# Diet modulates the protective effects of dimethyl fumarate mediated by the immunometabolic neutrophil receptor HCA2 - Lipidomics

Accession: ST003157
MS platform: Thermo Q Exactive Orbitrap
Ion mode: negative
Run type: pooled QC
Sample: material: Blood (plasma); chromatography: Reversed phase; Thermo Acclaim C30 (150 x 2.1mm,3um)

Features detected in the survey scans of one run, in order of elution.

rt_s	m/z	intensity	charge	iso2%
831	1510.904	1.1e5	1	-
831	1387.874	1.1e5	1	-
831	682.602	9.8e4	1	-
831	1258.761	7.9e4	-	-
831	1156.783	7.2e4	-	-
831	1129.630	6.7e4	1	-
831	2268.544	6.6e4	-	-
831	822.567	6.2e4	-	-
831	1224.769	6.0e4	-	-
831	1265.604	4.3e4	-	-
831	2284.514	4.2e4	-	-
831	1039.596	3.6e4	-	-
831	903.620	3.5e4	-	-
834	1604.868	8.5e5	1	45
834	610.581	6.8e5	1	-
834	878.653	5.9e5	1	43
834	956.670	5.4e5	1	18
834	1008.723	3.7e5	1	22
834	1672.858	3.6e5	1	51
834	1469.397	2.8e5	1	-
834	905.673	2.8e5	1	-
834	1537.383	2.3e5	-	-
834	1503.389	2.1e5	2	-
834	1571.376	1.7e5	1	-
834	962.719	1.6e5	1	-
834	1740.848	1.4e5	1	45
834	925.668	1.3e5	1	-
834	1571.880	1.3e5	-	-
834	1605.372	1.2e5	-	-
834	646.558	1.1e5	-	-
834	1550.895	1.1e5	1	-
834	970.619	1.0e5	-	-
834	972.616	9.8e4	1	-
834	926.918	9.4e4	2	-
834	892.924	9.2e4	2	-
834	673.577	8.8e4	-	-
834	762.568	8.4e4	-	-
834	960.912	8.4e4	2	-
834	1076.712	8.1e4	1	-
834	1808.836	7.8e4	1	-
834	1061.642	7.4e4	1	-
834	1522.810	7.2e4	-	-
834	2282.511	6.2e4	-	-
834	994.906	5.9e4	-	-
834	1618.890	5.6e4	1	-
834	1594.836	5.6e4	1	-
834	367.226	5.0e4	-	-
834	976.646	4.2e4	-	-
837	666.512	6.0e5	1	-
837	857.680	4.8e5	1	-
837	656.587	3.7e5	1	-
837	1024.659	1.2e5	1	-
837	802.490	5.3e4	-	-
837	1686.879	4.3e4	1	-
839	1452.901	2.0e5	1	35
839	1219.810	1.0e5	1	-
839	578.555	5.0e4	-	-
839	724.533	3.9e4	-	-
841	788.585	3.7e5	1	20
841	982.544	1.6e5	1	-
841	498.786	1.3e5	-	-
841	790.545	8.3e4	1	-
841	917.662	6.6e4	-	-
841	789.650	4.8e4	-	-
844	828.597	5.2e5	1	-
844	1500.921	4.0e5	1	39
844	846.568	4.0e5	1	12
844	849.675	3.1e5	1	17
844	820.612	2.4e5	1	16
844	873.678	1.9e5	1	-
844	914.556	1.8e5	1	-
844	918.664	1.7e5	1	-
844	864.617	1.4e5	1	-
844	1050.531	1.3e5	1	-
844	896.584	1.3e5	1	-
844	1118.518	9.3e4	1	-
844	964.573	6.8e4	1	-
844	740.564	6.7e4	1	-
844	856.573	6.0e4	-	-
844	986.653	5.1e4	1	-
844	1186.506	4.7e4	-	-
844	1032.561	4.4e4	1	-
844	985.651	4.0e4	-	-
844	1254.491	3.9e4	-	-
844	836.540	3.8e4	-	-
844	888.599	3.6e4	-	-
846	862.668	7.2e5	1	15
846	868.648	5.4e5	1	12
846	752.564	4.6e5	1	-
846	766.580	2.9e5	1	-
846	930.656	2.6e5	1	-
846	852.637	2.4e5	1	44
846	1265.816	1.5e5	1	31
846	820.553	9.4e4	-	-
846	998.644	7.7e4	1	-
846	834.568	6.2e4	-	-
846	888.539	5.3e4	-	-
846	1568.907	4.8e4	-	-
846	941.666	3.9e4	-	-
846	937.636	3.5e4	-	-
849	757.626	2.5e5	1	16
849	1293.566	5.2e4	1	-
849	808.626	5.0e4	-	-
849	956.530	4.8e4	-	-
849	1140.598	4.3e4	-	-
851	953.627	2.4e5	1	16
851	1021.615	1.7e5	1	-
851	1089.603	1.4e5	1	18
851	662.613	1.2e5	1	-
851	1157.590	9.7e4	1	-
851	708.619	8.3e4	1	-
851	1178.784	6.7e4	1	-
851	503.413	5.4e4	-	-
851	1072.612	4.2e4	-	-
851	1361.556	3.8e4	1	-
851	948.560	3.7e4	-	-
853	870.568	8.0e5	1	19
853	938.556	4.6e5	1	19
853	914.615	4.3e5	1	17
853	1006.543	3.6e5	1	-
853	812.585	3.3e5	1	-
853	982.603	3.0e5	1	15
853	1074.530	2.6e5	1	-
853	1050.591	2.4e5	1	15
853	786.605	2.3e5	1	-
853	869.681	2.1e5	1	18
853	952.632	1.9e5	-	-
853	1118.578	1.7e5	1	12
853	1142.518	1.6e5	1	-
853	1020.619	1.3e5	-	-
853	1186.566	1.3e5	1	15
853	1210.505	1.1e5	1	-
853	1254.553	9.6e4	1	-
853	1088.608	8.4e4	-	-
853	1278.490	8.4e4	1	25
853	654.608	8.1e4	-	-
853	1322.542	7.5e4	1	-
853	1156.594	7.0e4	-	-
853	1225.579	6.5e4	1	-
853	880.573	5.7e4	-	-
853	1390.528	5.7e4	-	-
853	976.634	5.6e4	1	-
853	700.615	5.1e4	-	-
853	1346.476	5.0e4	1	-
853	860.540	4.9e4	-	-
853	996.515	4.9e4	-	-
853	928.529	4.2e4	-	-
853	1224.584	4.1e4	-	-
853	1482.456	3.8e4	-	-
853	1108.548	3.6e4	-	-
853	887.559	3.3e4	-	-
856	908.645	2.5e5	1	-
856	1042.565	1.4e5	1	-
856	1193.795	1.3e5	1	27
856	1028.624	8.3e4	1	-
856	1046.636	6.2e4	-	-
856	1147.787	6.2e4	1	-
856	937.675	4.7e4	1	-
856	1164.601	4.3e4	1	-
856	1064.502	4.3e4	-	-
856	892.458	4.0e4	-	-
856	922.656	3.9e4	-	-
859	840.661	8.8e5	1	-
859	892.648	8.3e5	1	-
859	910.659	5.8e5	-	-
859	794.656	4.5e5	1	15
859	906.588	2.7e5	1	18
859	830.633	1.6e5	1	-
859	974.577	1.5e5	1	-
859	960.636	1.5e5	1	-
859	978.647	1.1e5	-	-
859	1110.553	7.4e4	1	36
859	1096.612	6.2e4	1	-
859	1178.541	6.2e4	-	-
859	1246.529	5.0e4	-	-
859	1495.912	4.5e4	-	-
859	1314.515	4.0e4	-	-
859	1182.612	3.5e4	-	-
859	1232.588	3.3e4	-	-
861	940.675	3.5e5	1	19
861	889.678	1.5e5	1	-
861	1008.663	9.7e4	1	-
861	854.676	6.6e4	-	-
861	1114.626	4.1e4	-	-
864	1225.820	2.3e5	1	26
864	864.660	1.7e5	1	-
864	1179.816	1.4e5	1	-
864	716.527	9.1e4	1	-
864	1293.809	5.9e4	-	-
864	934.694	4.7e4	-	-
866	866.632	7.1e5	1	-
866	665.367	6.6e5	1	-
866	848.582	5.6e5	1	-
866	675.396	5.4e5	1	-
866	588.900	3.8e5	1	-
866	520.912	3.1e5	1	-
866	916.571	2.8e5	1	-
866	984.559	2.7e5	1	-
866	1052.546	2.1e5	1	-
866	656.888	1.9e5	1	-
